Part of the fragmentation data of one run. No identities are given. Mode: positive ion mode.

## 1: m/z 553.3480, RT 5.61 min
111.107 41
159.005 39
169.049 109
185.019 38
187.060 199
203.020 65
209.003 41
211.133 600
239.166 51
260.160 45
283.153 38
304.198 45
313.087 46
357.190 986
358.187 196
359.189 70
369.138 41
385.218 65
407.279 999
408.283 197
409.287 238
463.978 56

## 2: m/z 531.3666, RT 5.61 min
69.070 33
81.071 180
93.070 61
95.085 73
97.070 61
107.087 68
109.102 98
111.084 56
119.082 33
135.121 268
137.135 114
153.129 999
154.132 116
155.147 50
161.133 364
162.142 37
163.149 97
171.140 445
179.144 246
181.157 101
189.145 41
199.170 119

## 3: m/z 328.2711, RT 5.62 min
83.052 40
120.049 41
125.093 48
135.117 37
159.068 150
167.001 51
172.078 175
173.087 44
183.065 50
184.077 170
185.089 102
186.091 50
187.097 38
200.074 32
228.147 51
229.111 41
231.099 37
245.107 40
253.115 54
290.135 41
326.249 688
328.266 999

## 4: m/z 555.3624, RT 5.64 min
169.049 187
211.131 699
212.144 86
237.150 302
238.168 104
239.158 294
313.095 95
331.256 101
357.188 912
358.198 153
383.206 144
384.217 178
385.224 196
407.281 527
407.383 89
408.276 101
409.297 999
410.295 248
411.301 196
411.498 86
495.313 86
553.339 832

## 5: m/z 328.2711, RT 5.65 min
120.027 69
145.058 41
158.062 53
159.069 343
160.068 61
168.079 66
172.077 242
173.081 115
184.078 237
185.082 307
186.086 107
187.227 46
192.029 51
198.091 44
200.105 49
201.126 41
227.089 41
242.126 44
245.113 54
270.192 43
287.837 56
326.247 999

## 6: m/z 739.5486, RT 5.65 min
120.971 15
153.089 19
164.011 14
211.137 111
249.064 21
276.934 11
378.243 12
380.708 12
381.262 999
382.265 187
383.274 13
399.204 18
471.117 15
508.522 26
548.117 19
659.746 25
736.377 16

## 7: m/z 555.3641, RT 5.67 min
94.072 80
113.070 71
169.051 223
211.131 827
212.130 158
239.164 287
240.165 147
257.177 69
263.129 74
307.128 74
317.128 78
357.192 765
358.190 142
359.190 122
385.222 549
386.220 78
391.283 90
402.176 78
407.273 207
409.294 999
410.295 255
553.333 168

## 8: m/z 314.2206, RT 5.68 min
91.055 193
144.039 143
146.060 173
159.066 148
175.064 999
181.060 158
185.069 148
186.059 430
187.061 361
188.070 470
189.072 371
200.073 153
202.081 173
213.067 153
215.119 143
216.111 178
226.081 143
227.098 178
230.105 148
269.202 158
296.325 153
312.201 267

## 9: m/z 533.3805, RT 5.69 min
81.064 34
83.090 40
85.032 35
95.079 36
97.066 57
107.092 70
111.117 85
115.077 35
135.119 199
153.128 999
154.128 93
163.149 500
164.156 64
167.144 32
171.140 310
173.143 39
181.159 570
182.158 109
199.169 289
200.180 45
371.308 40
422.862 33

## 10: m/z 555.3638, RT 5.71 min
110.979 63
169.049 123
187.061 106
205.037 48
211.134 518
212.138 73
227.127 47
239.166 291
240.180 41
291.700 47
317.140 47
357.189 664
358.193 114
385.221 248
386.243 55
409.292 999
410.291 215
411.210 58
411.293 73
412.203 45
437.231 50
553.327 48

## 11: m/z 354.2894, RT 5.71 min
159.067 165
172.078 999
173.077 380
184.083 192
186.091 174
187.088 188
197.087 105
202.819 92
227.146 110
228.156 124
256.166 101
278.931 92
281.203 87
284.204 192
352.271 619

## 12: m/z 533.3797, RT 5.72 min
83.087 124
85.068 39
93.073 47
97.064 146
98.070 33
101.062 33
107.089 104
111.118 49
121.106 95
135.119 353
136.119 125
153.129 999
154.140 48
157.122 32
163.150 584
164.158 34
171.142 501
172.147 52
181.159 762
182.166 95
199.169 705
200.177 82

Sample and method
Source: Pseudomonas aeruginosa
MS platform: microTOF LC
Sample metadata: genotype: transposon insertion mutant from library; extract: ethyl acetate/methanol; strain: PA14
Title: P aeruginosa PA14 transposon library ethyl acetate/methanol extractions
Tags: proteomics
Repository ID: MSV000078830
